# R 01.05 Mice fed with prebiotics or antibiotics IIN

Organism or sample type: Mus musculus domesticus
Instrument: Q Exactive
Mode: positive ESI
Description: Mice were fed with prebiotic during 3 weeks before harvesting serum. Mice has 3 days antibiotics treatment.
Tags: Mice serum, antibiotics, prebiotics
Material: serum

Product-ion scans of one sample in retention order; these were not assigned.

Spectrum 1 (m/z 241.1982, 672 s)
strong (>30%): 75.0268 93.0372 241.1980
medium (5-30%): 115.0580 116.0531 200.2012 213.1671
weak (<5%): 57.0706 67.0549 81.0708 116.0609 135.1513

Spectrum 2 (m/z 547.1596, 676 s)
strong (>30%): 547.1602
medium (5-30%): 104.1075 199.0759 227.0701 228.0781 255.0657 256.0730 274.0837 501.1573 511.1410 529.1491
weak (<5%): 71.0735 86.0970 184.0512 184.0738 212.0494 213.0555 245.0820 483.1479 485.1661 498.1256 512.4402

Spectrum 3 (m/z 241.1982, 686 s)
strong (>30%): 75.0267 93.0372 241.1982
medium (5-30%): 115.0575 116.0530 200.2006
weak (<5%): 57.0706 67.0549 77.0422 98.0388 191.0711 213.1669

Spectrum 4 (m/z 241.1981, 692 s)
strong (>30%): 75.0267 93.0372 241.1983
medium (5-30%): 115.0579 116.0528 200.2006
weak (<5%): 55.0551 57.0707 70.0550 81.0705 95.0861 102.9950 168.9276

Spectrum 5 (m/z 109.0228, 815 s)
strong (>30%): 68.0504 72.9379 87.0046

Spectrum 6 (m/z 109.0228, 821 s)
strong (>30%): 68.0503 72.9379 85.0463 87.0047 90.9486 103.1242

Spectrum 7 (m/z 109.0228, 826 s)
strong (>30%): 54.9499 68.0503 72.9379 87.0048

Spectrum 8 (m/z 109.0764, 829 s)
strong (>30%): 109.0764
weak (<5%): 68.0502 72.9377 87.0047

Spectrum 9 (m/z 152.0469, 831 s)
strong (>30%): 88.0048 111.0206 115.9644
medium (5-30%): 78.9995 97.0100 100.0147 116.9725 133.9747 138.9801
weak (<5%): 57.9356 69.9941 87.0047 89.0025 98.9616 99.0142 110.0204 112.0182 113.9640 117.9599 120.0257 131.9744 139.9880

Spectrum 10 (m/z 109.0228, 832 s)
strong (>30%): 68.0502 68.5893 97.2242 103.4186

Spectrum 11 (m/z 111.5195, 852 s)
strong (>30%): 55.0551 70.0659 83.0862

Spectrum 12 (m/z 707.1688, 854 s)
strong (>30%): 707.1703
medium (5-30%): 57.0709 60.0817 86.0972 91.0583 109.1397 184.0734 372.0941

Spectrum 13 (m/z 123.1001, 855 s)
strong (>30%): 123.1002
weak (<5%): 70.0975 78.0524 82.0530 82.0737 83.0610

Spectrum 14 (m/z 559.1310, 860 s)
strong (>30%): 559.1317
weak (<5%): 153.8689 218.1189 268.2500

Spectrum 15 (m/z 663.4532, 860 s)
strong (>30%): 57.0708 327.0782 439.2034 495.2663 663.4541
medium (5-30%): 91.0551 251.0469 383.1407 607.3919
weak (<5%): 134.9682 147.1175 212.9958 439.2616 551.3319

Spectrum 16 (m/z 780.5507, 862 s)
strong (>30%): 57.0708 67.0551 81.0706 86.0971 146.9819 780.5502
medium (5-30%): 55.0552 56.0505 60.0817 69.0706 71.0738 71.0862 79.0550 83.0863 85.1020 93.0707 95.0861 107.0861 109.1017 125.0002 184.0736
weak (<5%): 597.4816

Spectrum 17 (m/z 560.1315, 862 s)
strong (>30%): 559.5176 560.1321
medium (5-30%): 559.3829 560.3785 560.5202

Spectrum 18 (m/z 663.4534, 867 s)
strong (>30%): 57.0708 327.0782 383.1411 439.2036 495.2660 663.4534
medium (5-30%): 251.0469 551.3298 607.3916
weak (<5%): 53.9980 91.0549 147.1172 245.2121 257.8161 382.8225

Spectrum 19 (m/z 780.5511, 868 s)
strong (>30%): 57.0708 67.0550 81.0706 86.0971 146.9819 780.5502
medium (5-30%): 55.0552 56.0504 69.0708 71.0737 71.0863 79.0550 83.0862 85.1020 93.0705 95.0861 109.1016 184.0734
weak (<5%): 97.1018 123.1174 125.0007 597.4821

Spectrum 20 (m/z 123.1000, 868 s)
strong (>30%): 123.1001
weak (<5%): 82.0531 83.0610 112.0405

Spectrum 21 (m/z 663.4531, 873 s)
strong (>30%): 57.0708 327.0782 383.1405 439.2036 495.2663 663.4537
medium (5-30%): 147.1172 251.0466 607.3859
weak (<5%): 53.0030 76.9119 81.1050 91.0550 297.7853 410.3603 439.1435 479.8395 551.3323

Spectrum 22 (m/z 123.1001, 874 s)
strong (>30%): 123.1001
weak (<5%): 82.0533 82.0657 83.0609

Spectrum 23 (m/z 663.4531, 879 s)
strong (>30%): 57.0707 327.0781 383.1405 439.2034 495.2658 663.4531
medium (5-30%): 147.1166 251.0474 607.3919
weak (<5%): 72.9070 91.0549 105.0704 134.8608 143.8651 147.1062 385.2577 493.5430 528.5514 551.3328

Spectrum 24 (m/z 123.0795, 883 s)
strong (>30%): 52.0485 83.0613

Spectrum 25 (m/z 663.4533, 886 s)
strong (>30%): 57.0708 327.0782 439.2037 495.2662 663.4543
medium (5-30%): 91.0550 251.0464 383.1403 607.3916
weak (<5%): 147.1169 246.9412 364.2256 551.3310

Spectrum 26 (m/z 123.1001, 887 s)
strong (>30%): 123.1002
weak (<5%): 82.0531 82.0657 83.0609 102.9317

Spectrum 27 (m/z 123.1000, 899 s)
strong (>30%): 123.1001
medium (5-30%): 82.0532
weak (<5%): 83.0609

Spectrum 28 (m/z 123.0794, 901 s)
strong (>30%): 82.0532 82.0658 82.0735 83.0612
medium (5-30%): 55.9567

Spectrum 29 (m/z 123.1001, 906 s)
strong (>30%): 123.1002
weak (<5%): 80.0585 82.0533 82.0658 82.0736 83.0612

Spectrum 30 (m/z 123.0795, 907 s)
strong (>30%): 82.0533 123.0797
medium (5-30%): 83.0611
weak (<5%): 83.0566

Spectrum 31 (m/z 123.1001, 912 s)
strong (>30%): 123.1003
weak (<5%): 82.0534 82.0660 83.0612

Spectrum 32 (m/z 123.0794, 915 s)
strong (>30%): 82.0532 82.0660 83.0611

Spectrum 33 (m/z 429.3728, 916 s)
strong (>30%): 57.0708 165.0912 429.3720
medium (5-30%): 55.0551 67.0551 69.0706 71.0863 81.0706 85.1019 107.0860 109.1017 137.0961 149.0960 163.1117 177.0912 191.1068 205.1225
weak (<5%): 95.0860 121.1015 135.0806 210.0484 219.1384

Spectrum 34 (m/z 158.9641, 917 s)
strong (>30%): 90.9773
medium (5-30%): 72.0451
weak (<5%): 51.9671 56.0503 58.0661 72.0815

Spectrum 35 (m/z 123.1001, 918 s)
strong (>30%): 123.1002
medium (5-30%): 82.0533
weak (<5%): 80.0583 81.0701 83.0610

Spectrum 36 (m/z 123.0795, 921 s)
strong (>30%): 82.0531 83.0609

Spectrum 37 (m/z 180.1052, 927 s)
strong (>30%): 60.0817 96.9958 180.1052
medium (5-30%): 116.9723 120.0116 139.9881
weak (<5%): 57.9356 78.9856 115.0060 125.9189

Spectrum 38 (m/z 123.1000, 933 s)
strong (>30%): 123.1002
weak (<5%): 80.0584 82.0656 83.0609 95.9494 112.8445

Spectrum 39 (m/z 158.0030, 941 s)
strong (>30%): 97.0082 106.9924 125.0028
medium (5-30%): 55.9353 72.9379 76.9336 78.9977 117.9598 120.0239 128.9510 130.0083 148.0184
weak (<5%): 56.0504 69.0869 74.9382 90.9482 112.1123 135.9451 141.0184 146.9611 153.9554 158.0032

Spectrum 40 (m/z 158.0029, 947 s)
strong (>30%): 55.9353 97.0082 106.9924 125.0028
medium (5-30%): 72.9378 78.9977 120.0239 128.9511 130.0079 135.9456 146.9613 148.0186
weak (<5%): 71.9299 76.9337 88.9690 90.9482 112.1127 117.9598 125.9610 141.0183 153.9560 158.0027

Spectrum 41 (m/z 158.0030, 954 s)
strong (>30%): 55.9353 97.0081 106.9924 125.0028
medium (5-30%): 72.9378 78.9977 90.9483 120.0240 128.9509 130.0079 135.9454 146.9615 148.0187 153.9557
weak (<5%): 76.9338 88.9691 107.9509 112.1122 117.9599 125.9614 141.0185 158.0038

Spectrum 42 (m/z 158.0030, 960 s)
strong (>30%): 55.9353 97.0082 106.9924 125.0028
medium (5-30%): 72.9379 78.9978 88.9692 90.9484 125.9615 128.9509 135.9456 146.9613 148.0188 153.9559
weak (<5%): 71.9300 74.9382 76.9336 107.9508 117.9598 120.0236 130.0083 141.0185

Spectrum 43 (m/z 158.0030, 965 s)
strong (>30%): 55.9353 97.0082 106.9924 125.0028
medium (5-30%): 72.9379 78.9977 88.9688 90.9483 107.9508 117.9598 125.9614 128.9510 135.9454 146.9614 148.0180 153.9561
weak (<5%): 70.9586 71.9301 76.9337 120.0239 130.0082 158.0036

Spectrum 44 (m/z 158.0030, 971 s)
strong (>30%): 55.9353 97.0082 106.9924 125.0028
medium (5-30%): 72.9380 78.9978 88.9690 90.9482 107.9511 125.9614 128.9509 135.9453 146.9614 153.9560
weak (<5%): 70.9426 71.9300 111.9688 113.9644 117.9599 130.0084 141.0186 148.0184

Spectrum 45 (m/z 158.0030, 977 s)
strong (>30%): 55.9353 97.0082 106.9924 125.0028
medium (5-30%): 72.9379 78.9978 90.9483 111.9687 117.9601 125.9610 128.9510 135.9459 146.9613 153.9559
weak (<5%): 53.0394 70.9425 71.9301 88.9690 89.9405 107.9510 129.9792 148.0183

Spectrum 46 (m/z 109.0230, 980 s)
strong (>30%): 72.9379 86.0072 87.0047 90.9483
medium (5-30%): 55.9351 67.0550 70.9426 71.9409 86.0120 88.9529 96.0100
weak (<5%): 53.0031 53.9399 71.9300 81.0708 82.0656 89.9410 100.8511

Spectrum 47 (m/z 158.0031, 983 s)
strong (>30%): 55.9353 97.0082 106.9924 125.0028
medium (5-30%): 70.9426 72.9379 78.9978 88.9689 90.9482 111.9688 128.9509 135.9455 146.9616 153.9560
weak (<5%): 53.0394 54.9477 70.9586 71.9299 107.9510 117.9599 125.9613 129.9792

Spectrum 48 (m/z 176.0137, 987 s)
strong (>30%): 55.9353 97.0082 106.9924 125.0028 128.9510
medium (5-30%): 72.9378 78.9977 88.9691 90.9484 107.9510 125.9613 135.9454 146.9614 153.9564 158.0029 158.9610 176.0131
weak (<5%): 70.9586 102.0557 113.9638 130.0501 148.0188

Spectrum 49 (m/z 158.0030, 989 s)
strong (>30%): 55.9353 97.0082 106.9924 125.0028
medium (5-30%): 70.9425 72.9379 78.9977 88.9690 90.9482 111.9687 128.9508 135.9457 146.9613 153.9555
weak (<5%): 53.0394 54.9476 88.9529 107.9508 125.9618 129.9789 148.0185 158.0035

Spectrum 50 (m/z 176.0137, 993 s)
strong (>30%): 55.9353 97.0082 106.9925 125.0028 128.9510
medium (5-30%): 72.9380 78.9978 88.9691 90.9482 107.9510 125.9612 135.9454 146.9616 153.9558 158.0030 158.9617 176.0139
weak (<5%): 70.9588 89.9404 102.0559 130.0505 148.0185

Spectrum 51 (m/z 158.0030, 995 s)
strong (>30%): 55.9353 97.0082 106.9924 125.0028
medium (5-30%): 70.9426 72.9379 78.9977 88.9690 90.9482 111.9688 125.9612 128.9509 135.9453 146.9615 153.9561
weak (<5%): 53.0394 54.9477 88.9529 95.0496 107.9507 117.9599 129.9789

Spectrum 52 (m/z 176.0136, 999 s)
strong (>30%): 55.9353 97.0082 106.9925 125.0028 128.9510
medium (5-30%): 72.9380 78.9978 88.9690 90.9486 107.9511 125.9615 135.9456 146.9615 153.9561 158.0030 158.9608 176.0135
weak (<5%): 70.9588 102.0555 130.0499 130.0658 148.0187

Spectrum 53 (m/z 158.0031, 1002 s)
strong (>30%): 55.9353 97.0082 106.9924 125.0028
medium (5-30%): 70.9427 72.9379 78.9977 88.9689 90.9483 111.9688 125.9612 128.9510 135.9454 146.9614 153.9562
weak (<5%): 53.0394 54.9478 88.9529 95.0496 107.9509 129.9792 158.0035

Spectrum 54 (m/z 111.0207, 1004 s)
strong (>30%): 55.0550 56.9657 57.9357 70.9427 72.9379 83.0498 88.0050 97.0102 98.9622
medium (5-30%): 58.9144 65.9898

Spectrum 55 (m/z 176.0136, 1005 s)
strong (>30%): 55.9353 97.0082 106.9924 125.0028 128.9510
medium (5-30%): 72.9379 78.9977 88.9691 90.9482 107.9510 125.9611 135.9455 146.9615 153.9561 158.0029 158.9613 176.0136
weak (<5%): 70.9586 71.9300 102.0554 130.0085 148.0182

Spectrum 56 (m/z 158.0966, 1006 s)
strong (>30%): 55.9353 97.0082 106.9924 125.0028 158.0965
medium (5-30%): 70.9426 72.9379 78.9977 88.9690 90.9483 107.9510 111.9687 125.9612 128.9510 135.9455 146.9614 153.9559
weak (<5%): 53.0395 54.9479 88.9531 129.9792 141.0183

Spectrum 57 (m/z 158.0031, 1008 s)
strong (>30%): 55.9352 97.0081 106.9924 125.0027
medium (5-30%): 53.0395 70.9425 72.9379 78.9977 90.9482 111.9688 125.9615 128.9510 129.9788 135.9456 146.9615 153.9557
weak (<5%): 54.9476 88.9528 88.9691 107.9509 141.0182 158.0032

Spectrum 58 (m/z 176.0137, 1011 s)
strong (>30%): 55.9353 97.0082 106.9924 125.0028 128.9510
medium (5-30%): 72.9380 78.9978 88.9691 90.9484 125.9613 135.9455 146.9615 153.9560 158.0030 158.9614 176.0134
weak (<5%): 70.9586 89.9403 102.0555 107.9509 120.0240 130.0081

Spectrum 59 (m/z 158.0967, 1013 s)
strong (>30%): 55.9353 97.0082 106.9924 125.0028 158.0966
medium (5-30%): 70.9426 72.9379 78.9977 88.9691 90.9482 107.9507 111.9688 125.9614 128.9510 135.9455 146.9615 153.9560
weak (<5%): 53.0395 54.9478 88.9530 129.9791 141.0186

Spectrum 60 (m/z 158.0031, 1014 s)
strong (>30%): 55.9353 97.0081 106.9924 125.0028
medium (5-30%): 70.9426 72.9378 78.9977 90.9483 111.9687 128.9510 129.9789 135.9453 146.9614
weak (<5%): 53.0394 54.9478 70.9585 88.9530 88.9690 95.0496 107.9509 125.9613 153.9559

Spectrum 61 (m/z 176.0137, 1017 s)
strong (>30%): 55.9353 97.0082 106.9924 125.0028 128.9510
medium (5-30%): 72.9378 78.9977 88.9690 90.9484 125.9613 135.9454 146.9613 153.9560 158.0029 158.9613 176.0138
weak (<5%): 70.9588 89.9404 102.0555 107.9511 130.0651 148.0187

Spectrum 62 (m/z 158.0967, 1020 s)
strong (>30%): 55.9353 97.0082 106.9924 125.0028 158.0966
medium (5-30%): 53.0394 70.9426 72.9379 78.9978 88.9690 90.9483 111.9688 125.9611 128.9509 129.9791 135.9455 146.9614 153.9560
weak (<5%): 54.9479 88.9529 107.9511 141.0183

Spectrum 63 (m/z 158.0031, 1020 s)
strong (>30%): 55.9353 97.0082 106.9924 125.0028
medium (5-30%): 54.9478 70.9426 72.9379 78.9977 88.9691 90.9484 111.9687 128.9509 129.9789 135.9456 146.9615 153.9563
weak (<5%): 53.0395 88.9531 95.0497 107.9509 125.9610 158.0035
